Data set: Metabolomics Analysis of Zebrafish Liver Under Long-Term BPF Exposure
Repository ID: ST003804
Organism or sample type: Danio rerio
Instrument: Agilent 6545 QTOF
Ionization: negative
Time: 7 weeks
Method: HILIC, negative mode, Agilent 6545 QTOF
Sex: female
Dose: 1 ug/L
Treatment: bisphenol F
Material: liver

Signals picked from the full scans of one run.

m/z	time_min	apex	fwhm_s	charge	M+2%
220.1	1.21	6.4e3	6	1	-
481.2	1.21	1.9e3	7	1	-
616.3	1.21	5.9e2	5	-	-
735.5	1.21	5.9e2	6	-	-
332.1	1.21	5.1e2	11	-	-
185.0	1.22	3.0e3	6	-	-
568.3	1.24	1.1e3	4	-	-
129.1	1.24	9.2e2	4	-	-
568.3	1.24	5.1e2	4	-	-
584.4	1.26	2.8e4	4	1	3
628.3	1.26	1.4e4	5	1	11
480.3	1.26	6.1e3	4	1	-
524.3	1.26	4.5e3	5	1	-
129.1	1.26	3.7e3	4	-	-
610.4	1.26	2.0e3	5	1	-
566.3	1.26	2.0e3	5	-	-
619.3	1.26	9.5e2	4	-	-
262.1	1.26	8.7e2	4	-	-
608.4	1.26	8.3e2	4	-	-
617.3	1.26	7.9e2	6	-	-
433.2	1.26	7.9e2	5	-	-
352.3	1.26	7.5e2	10	-	-
437.3	1.26	6.3e2	4	-	-
556.3	1.27	3.5e5	4	1	2
582.3	1.27	3.4e4	5	1	-
540.3	1.27	1.9e4	4	1	-
580.3	1.27	1.4e4	4	1	-
452.3	1.27	9.8e3	4	-	-
409.2	1.27	7.2e3	4	1	-
570.3	1.27	4.1e3	4	-	-
547.3	1.27	3.2e3	4	1	-
478.3	1.27	3.1e3	5	-	-
237.1	1.27	1.6e3	8	-	-
602.3	1.27	1.5e3	4	-	-
435.2	1.27	1.4e3	4	-	-
447.3	1.27	1.2e3	4	-	-
213.0	1.27	6.5e2	6	-	-
514.3	1.29	2.8e4	4	-	-
91.0	1.29	1.1e4	44	1	4
103.0	1.29	5.2e3	5	-	-
507.3	1.29	3.4e3	4	-	-
234.1	1.29	1.5e3	4	-	-
242.1	1.29	1.4e3	4	-	-
238.1	1.29	9.6e2	6	-	-
75.0	1.29	8.1e2	43	-	-
101.1	1.29	6.9e2	6	-	-
277.1	1.29	5.1e2	5	-	-
123.9	1.31	8.5e2	30	-	-
89.0	1.32	7.1e2	6	-	-
84.0	1.34	2.1e3	16	-	-
215.0	1.34	4.9e2	13	-	-
169.1	1.36	6.5e2	11	-	-
173.0	1.37	1.5e3	9	-	-
705.3	1.39	5.7e3	12	1	17
339.2	1.44	6.3e2	19	-	-
560.9	1.45	9.1e2	22	-	-
125.9	1.45	7.5e2	30	-	-
426.8	1.50	4.8e2	26	-	-
337.9	1.52	5.3e3	36	-	-
105.9	1.52	6.2e2	29	-	-
339.9	1.54	1.9e3	41	-	-
339.2	1.59	4.8e2	8	-	-
194.9	1.65	9.4e2	18	-	-
136.0	1.65	7.3e2	15	-	-
121.0	1.65	4.8e2	74	-	-
311.2	1.69	1.5e3	30	-	-
325.2	1.69	1.2e3	32	-	-
250.0	1.69	1.2e3	32	-	-
205.9	1.69	6.7e2	12	-	-
297.2	1.69	6.3e2	25	-	-
339.2	1.69	6.3e2	12	-	-
293.2	1.69	6.2e2	22	-	-
258.9	1.69	5.9e2	13	-	-
166.1	1.70	7.0e3	12	-	-
866.5	1.70	2.9e3	12	-	-
820.6	1.70	8.6e2	11	1	-
818.5	1.70	6.5e2	11	1	-
213.1	1.70	6.2e2	9	-	-
261.0	1.70	5.7e2	8	-	-
199.0	1.70	5.7e2	15	-	-
101.0	1.72	8.5e2	11	-	-
238.1	1.72	7.8e2	11	-	-
203.9	1.72	6.3e2	12	-	-
239.1	1.72	5.1e2	12	-	-
114.9	1.75	6.1e3	13	-	-
742.4	1.75	1.7e3	10	1	19
167.1	1.75	5.0e2	12	-	-
531.3	1.77	2.2e5	8	1	4
249.0	1.77	9.5e4	17	-	-
553.3	1.77	9.8e2	10	-	-
97.0	1.77	5.4e2	66	-	-
529.3	1.79	1.9e3	8	1	-
498.3	1.79	1.7e3	8	1	-
183.0	1.79	1.1e3	15	-	-
116.9	1.80	3.1e3	14	-	-
242.0	1.80	2.5e3	6	1	-
113.0	1.80	1.6e3	14	-	-
381.2	1.80	5.1e2	11	-	-
237.1	1.82	3.8e3	5	-	-
228.0	1.82	3.2e3	4	-	-
